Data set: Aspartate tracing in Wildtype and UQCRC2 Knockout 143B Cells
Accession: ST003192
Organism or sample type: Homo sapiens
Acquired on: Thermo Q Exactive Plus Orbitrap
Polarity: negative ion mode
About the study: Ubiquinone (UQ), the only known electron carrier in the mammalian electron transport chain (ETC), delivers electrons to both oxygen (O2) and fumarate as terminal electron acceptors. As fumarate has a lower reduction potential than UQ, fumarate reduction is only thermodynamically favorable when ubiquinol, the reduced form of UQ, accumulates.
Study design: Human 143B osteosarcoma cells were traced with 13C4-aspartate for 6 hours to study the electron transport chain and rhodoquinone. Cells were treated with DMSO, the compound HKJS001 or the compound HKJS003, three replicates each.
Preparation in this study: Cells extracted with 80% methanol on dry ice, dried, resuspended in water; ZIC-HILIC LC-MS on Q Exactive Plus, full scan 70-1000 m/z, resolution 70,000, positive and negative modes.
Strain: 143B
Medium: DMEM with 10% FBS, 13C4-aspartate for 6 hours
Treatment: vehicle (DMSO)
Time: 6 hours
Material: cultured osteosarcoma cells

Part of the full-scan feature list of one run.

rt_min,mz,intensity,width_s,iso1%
6.79,94.992,3.3e4,20,-
6.79,177.091,3.3e4,26,-
6.79,164.107,2.6e4,51,-
6.81,237.871,5.3e4,94,-
6.81,187.107,4.7e4,19,-
6.81,325.144,4.6e4,10,-
6.81,78.965,4.1e4,55,-
6.81,167.012,3.3e4,22,-
6.81,144.065,3.3e4,73,-
6.81,150.055,2.9e4,10,-
6.81,186.157,2.5e4,35,-
6.81,149.008,2.4e4,10,-
6.84,157.116,6.8e4,12,-
6.84,238.870,5.4e4,55,-
6.84,108.020,4.0e4,6,-
6.84,144.073,3.3e4,23,-
6.84,251.101,2.4e4,7,-
6.86,125.899,5.2e4,10,-
6.86,172.045,3.7e4,10,-
6.86,114.934,3.4e4,14,-
6.86,105.054,2.3e4,23,-
6.88,206.066,1.4e5,17,-
6.88,110.974,6.8e4,102,-
6.88,162.040,4.2e4,16,-
6.88,215.092,2.9e4,10,-
6.88,113.096,2.4e4,25,-
6.88,207.138,2.3e4,6,-
6.88,191.107,2.3e4,14,-
6.89,391.092,3.4e4,28,14
6.91,139.112,2.5e4,30,-
6.91,317.099,3.6e4,10,18
6.93,93.000,3.8e4,32,-
6.93,88.003,3.3e4,87,-
6.96,168.077,7.4e4,14,-
6.96,413.136,4.6e4,23,-
6.96,83.049,4.3e4,176,-
6.96,114.935,4.0e4,16,-
6.96,107.933,3.8e4,89,-
6.96,195.138,3.4e4,100,-
6.96,142.094,2.9e4,28,-
6.98,146.965,5.0e4,25,-
6.98,164.115,3.3e4,13,-
6.98,116.034,3.3e4,45,-
6.98,242.103,3.1e4,30,-
6.98,156.110,2.7e4,9,-
6.98,201.076,2.5e4,10,-
6.98,175.071,2.3e4,6,-
6.98,336.898,4.1e4,25,-
7.00,405.104,1.7e5,16,20
7.00,594.211,1.4e5,14,-
7.00,140.070,1.0e5,120,-
7.00,139.006,9.8e4,23,-
7.00,157.115,7.4e4,19,-
7.00,152.001,7.3e4,16,-
7.00,598.134,4.4e4,12,-
7.00,120.044,3.3e4,88,-
7.00,134.060,3.1e4,10,-
7.00,146.045,2.7e4,14,-
7.00,99.080,2.4e4,13,-
7.00,309.174,2.3e4,100,-
7.00,310.130,2.2e4,13,-
7.01,232.924,9.4e4,43,-
7.01,259.130,5.8e4,14,-
7.01,253.997,3.1e4,17,-
7.01,427.086,2.8e4,19,-
7.01,384.113,2.3e4,14,-
7.03,163.039,1.7e5,16,-
7.03,564.183,1.1e5,12,-
7.03,119.049,1.0e5,14,-
7.03,406.902,8.9e4,23,22
7.03,300.025,6.2e4,16,-
7.03,108.020,5.3e4,17,-
7.03,393.149,4.7e4,17,-
7.03,213.026,4.3e4,13,-
7.03,586.179,4.3e4,12,27
7.03,211.170,3.8e4,68,-
7.03,198.953,3.4e4,87,-
7.03,184.061,3.3e4,25,-
7.03,181.063,3.2e4,14,-
7.03,134.893,2.6e4,19,-
7.03,610.184,2.4e4,14,18
7.03,154.094,2.4e4,9,-
7.03,197.081,2.2e4,13,-
7.03,265.044,1.5e5,17,9
7.03,421.078,9.4e4,16,-
7.03,600.130,2.3e4,13,40
7.05,146.023,1.6e5,70,-
7.05,220.046,1.4e5,17,-
7.05,228.098,2.2e4,10,-
7.06,369.110,1.0e5,26,-
7.06,400.099,6.2e4,14,-
7.06,565.186,5.3e4,13,-
7.06,595.215,3.9e4,12,-
7.06,308.057,3.8e4,131,-
7.06,599.133,3.1e4,12,-
7.06,246.057,2.5e4,20,-
7.08,392.158,1.7e5,18,15
7.08,151.060,9.5e4,16,-
7.08,417.060,7.3e4,15,21
7.08,91.029,5.1e4,10,-
7.08,215.128,3.9e4,123,-
7.08,272.883,3.9e4,39,-
7.08,602.242,3.6e4,19,-
7.08,214.018,2.9e4,13,-
7.08,369.098,2.7e4,13,-
7.08,99.019,2.6e4,22,-
7.08,620.116,2.5e4,12,-
7.08,84.950,2.4e4,19,-
7.10,218.022,1.2e5,25,-
7.10,242.041,1.0e5,26,-
7.10,195.905,5.7e4,64,-
7.10,105.018,4.4e4,30,-
7.10,258.014,4.1e4,26,-
7.10,149.044,3.8e4,9,-
7.10,423.102,3.5e4,17,-
7.10,491.988,3.1e4,16,-
7.10,111.080,3.1e4,22,-
7.10,586.163,2.7e4,14,49
7.10,245.043,2.7e4,13,-
7.10,174.946,2.6e4,10,-
7.10,198.113,2.5e4,9,-
7.10,348.087,2.4e4,16,-
7.10,127.896,2.4e4,14,-
7.10,225.054,2.3e4,20,-
7.13,222.043,3.1e4,19,-
7.13,208.934,3.1e4,35,-
7.13,184.097,3.0e4,51,-
7.13,215.055,2.9e4,6,-
7.13,156.138,2.8e4,29,-
7.13,208.097,2.4e4,13,-
7.13,150.055,2.2e4,20,-
7.15,150.001,3.5e4,63,-
7.15,235.953,3.3e4,51,-
7.15,149.008,2.9e4,17,-
7.15,139.039,2.8e4,10,-
7.15,341.171,2.7e4,13,-
7.15,141.018,2.6e4,15,-
7.15,229.071,2.5e4,29,-
7.17,125.899,4.0e4,12,-
7.17,313.931,3.3e4,20,-
7.17,413.123,2.8e4,28,29
7.18,260.039,6.4e4,25,13
7.20,246.109,5.9e4,26,11
7.20,308.013,3.5e4,28,-
7.20,128.009,2.3e4,10,-
7.20,138.055,2.3e4,10,-
7.20,326.011,2.7e4,26,-
7.20,453.116,2.2e4,26,-
7.22,102.063,2.3e4,13,-
7.25,136.039,3.8e4,60,-
7.25,196.073,3.7e4,16,-
7.25,214.189,3.3e4,41,-
7.25,239.871,3.2e4,106,-
7.25,173.045,2.5e4,6,-
7.27,144.073,3.2e4,48,-
7.27,105.044,2.6e4,7,-
7.27,181.122,2.5e4,12,-
7.27,215.055,2.4e4,6,-
7.29,173.092,1.4e5,16,-
7.29,74.992,1.1e5,113,-
7.29,171.076,5.0e4,17,-
7.29,108.020,4.9e4,4,-
7.29,170.081,4.7e4,145,-
7.29,91.930,2.5e4,10,-
7.29,264.037,2.5e4,40,-
7.32,206.046,9.3e4,44,-
7.32,162.040,4.8e4,12,-
7.32,377.142,4.4e4,42,-
7.32,400.129,4.2e4,13,-
7.32,122.966,3.4e4,42,-
7.32,132.029,2.8e4,10,-
7.32,115.002,2.8e4,15,-
7.32,198.113,2.5e4,9,-
7.32,177.091,2.4e4,13,-
7.34,187.060,4.1e4,58,-
7.34,168.910,3.6e4,42,-
7.34,134.893,2.4e4,6,-
7.37,90.932,1.0e5,113,-
7.39,164.038,1.7e5,16,-
7.39,157.115,8.0e4,19,-
7.39,108.020,3.2e4,6,-
7.39,156.110,3.2e4,19,-
7.39,113.034,2.8e4,22,-
7.39,139.039,2.5e4,10,-
7.39,246.929,2.5e4,20,-
7.39,79.956,2.3e4,20,-
7.40,245.114,3.9e4,22,-
7.42,157.128,7.6e4,123,-
7.42,233.077,3.6e4,13,-
7.42,149.060,2.9e4,17,-
7.42,165.091,2.8e4,20,-
7.42,224.044,2.4e4,38,-
7.42,149.096,2.4e4,7,-
7.44,83.024,1.0e5,15,-
7.44,121.051,9.9e4,7,-
7.44,130.040,8.6e4,7,-
7.44,148.050,7.0e4,13,-
7.44,134.035,6.5e4,7,-
7.44,150.066,5.1e4,9,-
7.44,122.035,5.0e4,7,-
7.44,136.050,5.0e4,6,-
7.44,118.040,4.9e4,15,-
7.44,81.044,4.9e4,41,-
7.44,133.051,4.6e4,7,-
7.44,151.075,4.5e4,109,-
7.44,99.019,3.2e4,15,-
7.44,179.070,3.1e4,12,-
7.46,140.964,7.0e4,42,-
7.46,108.020,5.4e4,6,-
7.46,290.088,3.2e4,17,-
7.46,201.076,2.9e4,33,-
7.46,109.028,2.7e4,6,-
7.46,113.096,2.4e4,16,-
7.49,113.023,1.2e5,35,-
7.49,239.003,4.5e4,17,-
7.49,99.924,3.5e4,16,-
7.49,119.034,3.4e4,29,-
7.49,84.950,2.4e4,13,-
7.49,174.946,2.4e4,7,-
7.49,367.105,1.3e5,14,-
7.49,322.082,2.5e4,15,-
7.51,287.052,1.8e5,16,16
7.51,323.079,9.1e4,13,-
7.51,179.055,7.4e4,23,-
7.51,283.030,7.1e4,19,-
7.51,125.899,5.4e4,6,-
7.51,366.108,3.2e4,14,-
7.51,328.925,3.1e4,76,-
7.51,153.016,2.7e4,15,-
7.54,111.019,1.7e5,23,-
7.54,105.033,3.5e4,31,-
7.54,355.098,3.5e4,40,-
7.54,95.012,2.3e4,9,-
7.54,305.045,1.9e5,41,-
7.56,71.012,9.5e4,32,-
7.56,242.051,7.1e4,19,-
7.56,156.065,4.4e4,106,-
7.56,211.170,3.3e4,26,-
7.56,111.080,2.9e4,23,-
7.56,201.087,2.5e4,10,-
7.57,361.007,6.2e4,22,-
7.59,90.008,1.7e5,123,-
7.59,91.039,4.4e4,152,-
7.59,79.956,2.7e4,26,-
7.59,237.134,2.6e4,15,-
7.59,133.086,2.4e4,20,-
7.61,83.024,1.5e5,6,-
7.61,145.050,1.3e5,6,-
7.61,121.051,1.1e5,6,-
7.61,91.029,8.9e4,7,-
7.61,130.040,8.9e4,4,-
7.61,148.050,8.7e4,6,-
7.61,118.040,8.6e4,6,-
7.61,136.050,8.3e4,4,-
7.61,92.024,8.1e4,6,-
7.61,134.035,8.0e4,6,-
7.61,163.061,7.9e4,22,-
7.61,157.115,7.6e4,13,-
7.61,120.055,7.2e4,15,-
7.61,114.018,6.8e4,123,-
7.61,123.055,6.8e4,25,-
7.61,122.035,6.7e4,6,-
7.61,267.025,6.7e4,10,-
7.61,105.044,6.7e4,6,-
7.61,175.061,5.5e4,4,-
7.61,158.089,5.3e4,152,-
7.61,82.040,5.1e4,7,-
7.61,186.077,5.0e4,6,-
7.61,144.055,3.7e4,6,-
7.61,99.019,3.5e4,10,-
7.61,173.045,2.9e4,17,-
7.61,127.050,2.4e4,9,-
7.61,184.061,2.4e4,13,-
7.61,127.896,2.4e4,6,-
7.61,360.011,2.4e4,22,-
7.61,256.086,2.4e4,10,-
7.63,211.000,8.9e4,16,-
7.63,158.128,3.0e4,7,-
7.63,115.002,2.7e4,33,-
7.63,306.048,2.6e4,25,-
7.66,253.093,6.8e4,16,-
7.66,108.020,3.6e4,9,-
7.66,153.991,2.6e4,34,-
7.66,235.953,2.5e4,19,-
7.68,180.957,6.4e4,17,-
7.68,204.912,3.4e4,29,-
7.68,156.943,3.2e4,7,-
7.68,156.138,2.9e4,28,-
7.68,184.097,2.8e4,23,-
7.71,146.023,1.4e5,44,-
7.71,114.935,3.6e4,44,-
7.71,118.050,2.7e4,7,-
7.71,191.107,2.5e4,19,-
7.73,96.976,6.6e4,102,-
7.73,194.939,4.8e4,39,-
7.73,157.131,3.9e4,9,-
7.73,78.965,3.5e4,34,-
7.73,167.020,3.3e4,16,-
7.73,93.030,3.1e4,16,-
7.73,156.110,2.9e4,20,-
7.73,197.081,2.8e4,6,-
7.73,105.018,2.7e4,32,-
7.73,312.011,2.7e4,40,-
7.73,228.931,2.2e4,22,-
7.76,125.899,5.1e4,6,-
7.76,123.080,4.4e4,33,-
7.76,369.120,3.6e4,12,-
7.76,197.154,3.6e4,29,-
7.76,320.092,3.4e4,19,-
7.76,149.060,2.8e4,10,-
7.76,99.924,2.5e4,10,-
7.78,134.959,5.5e4,44,-
7.78,156.102,4.1e4,19,-
7.78,166.061,2.7e4,9,-
7.78,219.027,2.4e4,6,-
7.80,123.901,1.4e5,68,-
7.80,203.053,1.2e5,12,-
7.80,221.051,5.3e4,6,-
7.80,268.071,5.3e4,42,-
7.80,371.136,4.8e4,11,14
7.80,157.117,4.6e4,6,-
7.80,132.983,4.1e4,44,-
7.80,243.046,3.5e4,10,-
7.80,243.033,2.9e4,13,-
7.83,132.866,1.9e5,6,-
7.83,157.116,7.5e4,31,-
7.83,108.020,4.0e4,7,-
7.83,164.115,4.0e4,48,-
7.83,139.112,3.1e4,15,-
7.83,177.091,2.7e4,15,-
7.83,169.133,2.3e4,9,-
7.83,109.028,2.3e4,17,-
7.85,255.822,7.1e4,6,-
7.85,259.816,2.5e4,6,-
7.86,257.819,6.3e4,7,-
7.88,169.833,1.9e5,12,-
7.88,148.050,9.5e4,6,-
7.88,91.029,7.9e4,6,-
7.88,130.040,7.8e4,6,-
7.88,118.040,6.9e4,6,-
7.88,121.051,6.8e4,6,-
7.88,105.044,6.0e4,4,-
7.88,137.034,4.9e4,29,-
7.88,99.019,2.8e4,13,-
7.88,179.070,2.8e4,9,-
7.88,186.084,2.5e4,7,-
7.88,224.012,6.4e4,6,-
7.90,101.023,2.0e5,158,-
7.90,171.830,1.0e5,13,-
7.90,214.189,2.6e4,17,-
7.90,114.935,2.4e4,6,-
7.93,159.844,8.7e4,10,-
7.93,256.836,3.9e4,3,23
7.93,126.055,3.5e4,80,-
7.93,173.828,3.1e4,9,-
7.93,149.060,2.9e4,7,-
7.93,133.086,2.8e4,16,-
7.93,231.802,2.8e4,6,-
7.93,257.924,2.7e4,9,-
7.93,230.801,2.6e4,10,-
7.93,109.028,2.5e4,6,-
7.93,254.836,2.3e4,4,-
7.95,167.833,1.3e5,14,-
7.95,168.831,1.2e5,10,-
7.95,161.841,8.2e4,10,-
7.95,128.891,7.6e4,7,-
7.95,130.888,7.1e4,9,-
7.95,209.933,5.9e4,13,-
7.95,212.882,5.6e4,9,-
7.95,330.919,5.3e4,7,-
7.95,110.925,4.9e4,9,-
7.95,162.958,4.8e4,36,-
7.95,112.922,3.0e4,9,-
7.95,211.170,2.9e4,16,-
7.95,192.050,2.9e4,17,-
7.95,105.033,2.8e4,6,-
7.95,276.931,2.8e4,6,-
7.95,255.837,2.8e4,7,-
7.95,184.061,2.3e4,7,-
7.95,312.908,7.5e4,7,36
7.95,258.921,6.7e4,10,-
7.95,363.022,4.2e4,21,-
7.95,360.087,3.9e4,13,-
7.95,336.898,3.7e4,7,-
7.95,346.891,2.4e4,7,-
7.97,285.045,1.7e5,7,-
7.97,286.912,1.5e5,10,-
7.97,211.973,9.5e4,24,-
7.97,213.970,8.8e4,24,-
7.97,175.996,7.5e4,23,-
7.97,288.909,7.2e4,9,-
7.97,348.087,7.1e4,9,14
7.97,96.921,5.2e4,10,-
7.97,284.049,5.2e4,7,-
7.97,177.993,4.2e4,9,-
7.97,172.829,4.0e4,23,-
7.97,247.060,3.8e4,32,-
7.97,215.055,3.3e4,16,-
7.97,108.020,3.3e4,9,-
7.97,233.924,3.2e4,13,-
